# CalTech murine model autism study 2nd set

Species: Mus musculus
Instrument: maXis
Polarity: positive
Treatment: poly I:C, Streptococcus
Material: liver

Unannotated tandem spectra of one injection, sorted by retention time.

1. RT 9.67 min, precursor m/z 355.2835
M/Z	Int.
103.055	7
117.074	12
119.063	6
127.072	6
133.972	8
135.089	10
185.009	7
203.026	9
205.017	9
205.053	7
220.908	8
221.009	7
255.939	7
310.894	7
314.303	7
315.302	9
331.299	7
355.280	100

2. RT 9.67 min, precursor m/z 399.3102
M/Z	Int.
117.960	5
133.061	4
164.999	3
168.998	4
169.986	3
175.019	4
189.003	4
205.022	4
205.155	4
215.177	3
216.928	4
240.161	4
268.853	4
342.186	5
380.339	4
381.347	6
397.226	4
399.308	100

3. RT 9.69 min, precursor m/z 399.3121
M/Z	Int.
93.020	10
153.132	12
155.978	10
162.101	10
175.018	11
179.074	15
215.187	11
253.041	8
288.150	12
303.235	8
305.228	11
317.214	11
337.236	11
341.167	8
353.836	10
356.694	9
359.151	11
399.308	100

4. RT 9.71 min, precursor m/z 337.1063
M/Z	Int.
133.018	10
135.121	9
139.883	8
140.984	11
169.018	11
174.989	18
175.999	8
176.992	8
189.009	13
193.058	8
211.059	11
216.936	7
219.107	8
251.055	11
260.871	11
264.906	8
335.158	27
337.105	100

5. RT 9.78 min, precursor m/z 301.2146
M/Z	Int.
81.071	13
83.085	14
99.087	17
127.973	8
175.000	14
175.043	9
205.126	11
212.876	10
219.214	18
220.867	7
235.894	10
237.230	8
238.220	20
255.203	7
255.237	8
256.231	7
282.324	11
301.217	100

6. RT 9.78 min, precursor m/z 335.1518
M/Z	Int.
89.063	76
157.004	39
167.013	44
170.996	43
174.990	78
199.026	43
201.003	63
201.025	56
219.009	51
220.003	49
238.033	39
239.056	51
242.049	40
269.013	43
270.082	51
279.095	44
333.249	62
335.156	100

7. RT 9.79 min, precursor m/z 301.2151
M/Z	Int.
104.963	5
128.147	6
137.138	7
149.131	5
167.142	6
173.125	5
175.000	5
185.891	7
208.101	9
215.152	8
219.217	5
231.115	6
245.108	6
255.228	8
256.214	6
267.963	5
283.266	7
301.212	100

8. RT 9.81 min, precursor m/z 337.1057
M/Z	Int.
125.021	12
136.936	12
143.082	9
149.011	12
161.888	12
185.004	17
201.012	11
203.027	14
204.874	13
218.893	13
237.738	17
239.059	10
266.955	10
294.912	16
317.177	10
335.152	38
335.214	15
337.105	100

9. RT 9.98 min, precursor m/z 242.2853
M/Z	Int.
85.101	13
155.070	4
155.974	6
167.021	4
179.180	7
184.951	7
185.879	5
205.124	5
237.051	7
242.286	100

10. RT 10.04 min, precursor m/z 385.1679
M/Z	Int.
140.983	31
151.986	23
153.989	33
166.998	60
174.992	38
181.022	25
183.032	24
189.007	100
193.023	27
201.005	39
203.027	32
209.011	37
211.005	29
211.033	32
229.040	32
237.023	30
239.040	27
385.165	68

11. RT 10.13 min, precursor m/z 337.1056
M/Z	Int.
117.065	8
149.010	9
166.041	8
195.067	9
220.865	9
230.908	9
236.950	10
255.893	8
258.113	10
293.144	7
294.996	8
296.327	8
306.687	18
308.917	9
322.986	9
331.903	9
335.254	8
337.105	100

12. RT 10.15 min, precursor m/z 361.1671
M/Z	Int.
140.985	68
154.999	45
174.990	26
184.988	21
185.007	20
191.007	21
205.021	35
207.068	33
213.018	24
223.024	40
225.040	26
227.036	25
229.045	21
243.059	23
249.041	22
263.061	21
279.068	25
361.169	100

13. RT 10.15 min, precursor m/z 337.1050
M/Z	Int.
94.069	12
123.043	10
146.114	8
171.110	12
218.921	10
242.076	10
264.959	14
267.151	8
269.231	9
288.051	10
289.129	8
295.232	11
299.093	9
303.374	8
309.219	9
335.118	11
335.241	8
337.108	100

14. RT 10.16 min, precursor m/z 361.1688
M/Z	Int.
131.000	16
140.982	13
143.000	14
152.984	13
166.999	27
169.016	18
179.004	18
182.993	16
185.009	13
189.009	22
223.034	12
225.081	13
229.036	24
235.101	13
265.093	11
267.064	15
343.198	13
361.169	100

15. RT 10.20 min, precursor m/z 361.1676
M/Z	Int.
123.115	15
146.991	15
155.012	25
172.008	16
180.994	23
184.988	18
185.010	27
199.026	20
203.022	24
207.067	22
215.058	16
221.012	24
232.044	29
237.018	21
245.047	20
255.059	22
337.206	16
361.167	100

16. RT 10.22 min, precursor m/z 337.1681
M/Z	Int.
140.984	5
143.004	6
157.013	9
174.990	16
176.981	6
179.033	6
183.031	5
185.008	11
189.004	22
203.019	6
205.018	7
211.029	5
214.033	5
225.041	6
227.062	5
241.070	6
267.094	6
337.168	100

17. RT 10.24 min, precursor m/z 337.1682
M/Z	Int.
130.999	7
143.000	7
165.022	6
170.996	10
174.991	11
176.990	7
183.036	6
184.988	7
185.023	7
189.007	18
190.010	6
191.000	21
199.028	8
201.006	8
203.023	9
215.018	6
335.156	10
337.168	100

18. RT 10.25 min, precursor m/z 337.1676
M/Z	Int.
140.983	7
153.021	7
155.002	9
167.044	9
169.014	13
174.988	7
181.024	9
184.990	12
185.012	9
189.005	32
199.032	7
203.023	18
205.018	10
225.045	11
253.073	8
294.903	10
335.153	13
337.167	100

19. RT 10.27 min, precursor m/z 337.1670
M/Z	Int.
131.000	10
157.016	9
169.008	8
174.989	12
176.995	8
180.910	9
181.053	8
189.006	28
190.995	10
193.020	8
203.022	13
205.014	6
211.001	7
211.026	6
213.026	7
289.159	6
335.150	8
337.168	100

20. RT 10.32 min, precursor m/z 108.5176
M/Z	Int.
90.003	22
97.009	44
98.014	100

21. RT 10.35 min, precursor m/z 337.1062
M/Z	Int.
130.999	11
138.895	7
157.019	11
167.040	11
174.994	11
189.004	10
191.002	7
194.971	9
225.039	9
227.058	10
238.882	8
239.059	10
249.908	9
276.939	8
306.890	8
335.162	10
335.212	8
337.105	100

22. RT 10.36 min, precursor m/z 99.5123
M/Z	Int.
88.004	66
88.434	16
97.010	85
98.009	19
99.514	100

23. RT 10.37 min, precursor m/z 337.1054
M/Z	Int.
140.068	7
143.001	7
153.997	6
167.027	11
213.915	11
215.019	7
222.893	11
229.921	7
264.831	10
278.325	7
292.134	12
294.905	14
298.897	7
306.167	7
311.867	7
332.121	8
335.157	10
337.102	100

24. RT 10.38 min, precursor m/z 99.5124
M/Z	Int.
88.004	37
97.010	100
98.004	40

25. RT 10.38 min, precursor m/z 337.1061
M/Z	Int.
115.037	8
160.018	13
167.014	6
184.889	6
185.010	5
185.030	5
192.873	5
205.032	5
219.885	6
233.117	6
240.895	8
243.066	5
249.882	5
277.233	10
298.974	5
331.233	8
333.845	4
337.108	100

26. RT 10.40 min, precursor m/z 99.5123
M/Z	Int.
87.981	50
88.994	63
97.008	100
97.050	28

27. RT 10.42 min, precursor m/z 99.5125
M/Z	Int.
88.002	16
89.002	29
97.009	100
97.040	7
98.006	15

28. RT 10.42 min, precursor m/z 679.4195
M/Z	Int.
184.074	26
224.027	9
249.020	10
265.163	10
284.192	10
293.065	8
340.119	11
367.879	10
503.119	8
512.741	10
520.195	9
520.846	8
527.821	9
610.818	9
623.165	9
677.400	24
677.487	10
679.421	100

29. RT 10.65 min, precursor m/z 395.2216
M/Z	Int.
140.985	17
153.018	20
156.993	20
173.012	19
174.994	22
179.004	20
189.007	26
191.012	17
201.018	21
264.878	17
331.180	30
333.174	29
349.157	25
349.192	83
353.283	26
367.199	100
372.203	82
390.222	19

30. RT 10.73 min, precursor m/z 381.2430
M/Z	Int.
95.084	67
101.022	92
109.101	51
119.088	40
121.100	46
123.116	56
143.083	48
165.055	47
167.072	51
171.081	54
175.145	56
189.091	100
197.096	59
205.084	44
267.214	63
289.182	82
292.213	52
321.229	60

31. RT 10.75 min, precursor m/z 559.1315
M/Z	Int.
223.070	17
224.067	12
225.050	9
225.106	11
297.090	8
301.060	15
302.064	16
303.056	11
317.090	8
357.075	8
373.096	12
374.087	9
389.081	9
395.212	10
494.172	9
521.139	9
522.641	9
559.132	100

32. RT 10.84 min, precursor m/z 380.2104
M/Z	Int.
143.000	15
157.018	17
164.995	16
171.031	14
184.997	15
185.016	16
189.007	60
195.070	21
200.031	13
209.130	13
211.030	14
223.097	16
337.163	35
339.185	16
340.187	14
357.196	100
358.202	18
359.187	17

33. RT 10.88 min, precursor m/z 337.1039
M/Z	Int.
125.963	7
142.948	9
159.984	7
184.893	8
189.003	6
191.898	9
203.022	13
250.853	12
265.876	8
268.261	6
293.137	7
293.903	5
294.900	7
308.856	4
308.896	5
312.913	3
318.881	7
337.105	100

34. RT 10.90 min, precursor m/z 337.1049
M/Z	Int.
143.001	6
165.114	7
168.977	8
174.901	7
185.009	6
186.015	6
189.007	9
205.195	9
240.886	8
244.995	5
280.059	6
282.905	4
294.898	8
296.284	6
296.902	15
337.101	100

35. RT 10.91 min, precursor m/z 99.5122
M/Z	Int.
97.010	58
99.512	100

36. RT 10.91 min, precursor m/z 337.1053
M/Z	Int.
80.943	12
115.030	13
121.069	15
135.112	11
148.976	9
172.865	10
184.887	10
207.900	16
218.960	9
223.899	11
240.724	14
294.838	16
294.907	16
296.894	11
308.895	10
312.920	13
335.230	9
337.107	100

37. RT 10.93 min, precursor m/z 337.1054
M/Z	Int.
115.036	8
125.969	11
162.907	21
163.895	8
185.848	11
241.116	9
248.129	9
251.947	11
264.892	18
266.279	8
272.978	9
294.898	8
296.859	9
319.230	12
323.799	9
335.085	10
335.179	12
337.104	100

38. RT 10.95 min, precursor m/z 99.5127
M/Z	Int.
88.006	87
97.009	100
97.034	34

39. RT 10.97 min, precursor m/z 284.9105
M/Z	Int.
107.083	35
115.033	24
115.965	28
116.970	45
117.960	41
125.096	32
135.029	42
144.137	42
157.115	28
195.019	24
201.885	26
211.939	31
215.901	50
220.872	26
244.884	27
261.897	100
283.133	56
283.272	35

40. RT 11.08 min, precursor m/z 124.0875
M/Z	Int.
115.958	14
124.087	100

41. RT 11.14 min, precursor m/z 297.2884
M/Z	Int.
84.082	5
86.107	3
115.036	2
132.102	3
182.195	2
187.001	3
203.893	2
210.880	3
226.883	3
226.996	3
231.093	2
251.911	8
253.255	3
255.300	4
256.265	100
257.268	14
257.918	3
258.918	4

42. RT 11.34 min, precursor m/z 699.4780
M/Z	Int.
175.124	5
184.074	8
186.082	3
192.982	2
233.177	2
244.164	3
255.164	2
353.903	2
374.219	3
630.652	2
663.276	2
671.982	3
688.992	4
695.963	3
696.997	9
697.502	14
697.643	4
699.476	100

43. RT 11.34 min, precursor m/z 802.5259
M/Z	Int.
126.022	71
182.107	15
184.076	25
199.146	17
203.188	18
208.079	16
222.960	16
305.252	22
373.272	16
462.266	66
464.274	20
480.278	100
481.300	28
484.175	15
498.284	27
502.270	16
611.395	14
800.487	22

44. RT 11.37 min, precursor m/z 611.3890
M/Z	Int.
79.067	3
81.068	2
126.022	3
157.118	3
229.138	3
233.050	3
241.111	2
262.172	3
282.273	3
355.215	2
358.198	2
450.829	3
569.281	2
588.358	3
593.998	3
608.908	13
609.405	4
611.387	100

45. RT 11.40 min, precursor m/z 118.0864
M/Z	Int.
115.010	8
118.086	100

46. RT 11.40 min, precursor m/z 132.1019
M/Z	Int.
86.095	45
97.010	35
98.864	10
109.020	10
111.020	24
112.875	8
115.963	36
117.873	5
117.911	7
118.023	8
118.968	8
123.965	9
132.100	100

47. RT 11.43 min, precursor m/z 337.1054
M/Z	Int.
114.091	8
153.938	8
176.999	7
208.911	10
231.005	9
236.902	8
249.886	11
256.913	8
263.826	8
279.183	10
292.836	7
292.868	9
295.906	9
298.932	7
312.870	10
324.251	11
330.895	7
337.102	100

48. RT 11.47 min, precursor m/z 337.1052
M/Z	Int.
123.059	7
180.982	5
185.118	6
199.898	6
248.877	8
254.110	6
264.998	13
285.908	5
293.897	6
294.149	5
294.308	6
308.859	6
328.755	9
335.192	6
337.104	100

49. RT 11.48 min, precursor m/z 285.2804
M/Z	Int.
85.063	13
85.102	11
105.071	14
110.866	11
126.967	11
177.164	11
207.207	11
216.923	18
217.838	13
229.211	13
230.876	15
233.902	10
243.230	11
245.879	10
256.897	12
261.894	11
264.946	12
285.282	100

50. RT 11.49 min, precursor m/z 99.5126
M/Z	Int.
88.004	92
88.023	22
92.945	34
97.009	100
98.007	31

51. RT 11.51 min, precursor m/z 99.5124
M/Z	Int.
83.995	73
88.001	100
97.011	88

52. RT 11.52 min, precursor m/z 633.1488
M/Z	Int.
87.043	9
145.090	4
223.064	10
225.063	9
227.044	5
283.052	6
285.014	5
299.071	10
301.060	6
346.750	4
357.066	9
371.099	5
372.101	7
373.100	24
374.105	6
445.040	4
629.468	4
633.153	100

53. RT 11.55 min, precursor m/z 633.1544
M/Z	Int.
87.043	20
214.141	9
223.062	17
225.049	16
261.155	9
287.683	14
298.084	9
299.074	17
302.831	10
355.071	14
372.105	10
373.098	25
373.130	9
375.104	12
414.949	10
516.349	10
631.405	14
633.154	100

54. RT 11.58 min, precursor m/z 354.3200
M/Z	Int.
77.003	11
97.095	6
99.061	10
131.106	9
285.265	6
296.293	6
298.317	12
308.311	10
310.831	7
312.330	10
313.293	37
314.293	6
331.301	85
332.305	19
348.820	7
349.346	7
352.346	6
354.322	100

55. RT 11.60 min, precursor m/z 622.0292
M/Z	Int.
87.044	9
117.090	4
129.846	3
168.006	3
175.135	3
189.130	3
233.173	3
247.933	3
287.951	3
329.951	3
331.957	3
413.976	3
415.975	3
477.986	5
540.009	6
558.003	4
619.373	12
622.029	100

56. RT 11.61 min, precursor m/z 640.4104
M/Z	Int.
87.045	14
170.988	2
203.130	4
273.178	2
275.001	2
276.975	2
287.686	2
291.224	3
335.216	2
355.256	3
410.748	2
530.869	2
546.657	2
579.723	3
598.779	3
637.938	15
638.426	11
640.411	100

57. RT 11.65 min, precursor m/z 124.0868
M/Z	Int.
123.035	10
123.055	55
123.090	5
124.040	14
124.064	12
124.087	100
124.112	8

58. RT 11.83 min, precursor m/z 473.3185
M/Z	Int.
159.082	5
171.014	3
219.074	4
240.110	3
243.191	3
249.068	41
250.067	7
251.047	6
284.824	4
305.133	38
341.124	3
361.192	71
362.194	12
417.256	35
418.255	6
424.750	4
471.328	18
473.319	100

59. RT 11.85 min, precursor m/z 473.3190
M/Z	Int.
114.056	8
204.057	7
249.069	56
264.755	6
305.136	63
306.132	15
322.765	7
330.848	7
361.193	100
362.202	23
390.294	7
416.100	8
417.206	7
417.261	56
418.264	12
471.240	6
471.338	39
473.321	77

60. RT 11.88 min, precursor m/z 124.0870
M/Z	Int.
83.059	4
124.086	100

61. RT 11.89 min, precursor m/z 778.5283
M/Z	Int.
126.021	40
173.131	6
217.206	5
226.949	5
314.142	5
319.247	7
320.252	9
337.255	35
355.263	10
462.270	41
463.271	13
464.267	9
480.275	100
481.272	16
482.284	9
498.286	24
776.508	5
778.519	10

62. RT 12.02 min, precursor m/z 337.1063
M/Z	Int.
80.947	27
109.104	12
134.971	13
139.149	12
167.145	12
185.038	10
187.023	11
226.214	12
249.164	12
255.012	13
270.855	10
270.980	10
273.984	14
296.950	10
298.025	14
311.940	10
315.281	12
337.103	100

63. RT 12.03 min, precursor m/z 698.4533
M/Z	Int.
81.029	2
87.045	5
206.142	2
229.139	2
285.091	2
287.183	2
315.202	1
357.063	2
524.845	1
534.950	1
604.620	1
647.406	1
647.656	1
652.472	2
675.448	3
695.974	15
696.473	10
698.453	100

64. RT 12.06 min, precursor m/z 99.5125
M/Z	Int.
97.009	49
99.514	100

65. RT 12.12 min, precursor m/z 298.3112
M/Z	Int.
116.074	13
147.013	5
162.901	5
207.173	4
210.885	4
216.122	6
233.905	5
234.897	5
235.896	7
243.209	8
251.903	6
256.268	14
258.287	5
258.885	9
259.285	7
279.234	6
298.309	100

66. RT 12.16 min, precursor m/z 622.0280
M/Z	Int.
190.899	2
248.920	3
269.934	3
285.945	2
309.949	2
329.961	3
331.955	7
333.951	2
373.967	3
413.971	3
452.727	2
475.993	2
477.990	2
540.009	3
558.015	3
619.363	12
620.369	4
622.029	100

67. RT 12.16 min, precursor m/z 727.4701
M/Z	Int.
87.042	4
175.134	3
184.077	4
186.126	2
200.122	3
666.423	2
669.446	2
675.453	2
685.433	26
686.432	12
687.437	4
687.477	4
704.464	6
704.960	6
724.998	13
725.163	4
725.495	15
727.474	100

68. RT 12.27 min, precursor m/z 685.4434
M/Z	Int.
87.042	13
117.089	7
145.088	5
173.116	4
175.135	5
205.157	6
229.141	5
252.064	5
264.188	5
273.732	5
293.209	5
300.880	6
328.948	4
367.264	4
584.622	5
628.745	4
675.081	4
685.434	100

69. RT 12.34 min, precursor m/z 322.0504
M/Z	Int.
86.090	10
121.879	15
127.013	11
150.126	12
201.025	14
216.066	9
227.986	14
229.999	10
252.912	9
260.018	8
260.998	9
278.014	18
288.157	7
288.685	13
290.024	8
308.032	49
320.187	10
322.051	100

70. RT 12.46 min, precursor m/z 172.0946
M/Z	Int.
126.967	10
128.069	15
134.039	9
172.096	100

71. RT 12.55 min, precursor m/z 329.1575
M/Z	Int.
98.987	18
120.965	9
137.928	10
141.164	15
163.903	12
210.880	10
216.887	12
235.916	12
238.252	10
239.075	12
240.880	13
251.101	11
293.070	12
295.942	19
304.289	10
304.895	14
327.204	10
329.161	100

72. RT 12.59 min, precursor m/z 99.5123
M/Z	Int.
88.005	74
89.003	84
97.013	100

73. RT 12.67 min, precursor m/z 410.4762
M/Z	Int.
80.947	6
121.059	4
127.145	6
145.049	3
184.075	4
184.888	3
196.906	2
205.045	2
251.054	5
266.885	3
279.850	5
302.725	8
321.930	2
349.125	3
372.901	3
408.077	3
408.445	9
410.475	100

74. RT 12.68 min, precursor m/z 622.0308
M/Z	Int.
185.951	2
186.960	3
227.915	2
244.921	2
247.934	5
269.936	4
282.967	2
311.942	3
331.958	4
393.971	3
413.978	3
455.984	3
506.500	2
540.015	4
573.359	2
619.281	3
619.368	18
622.030	100
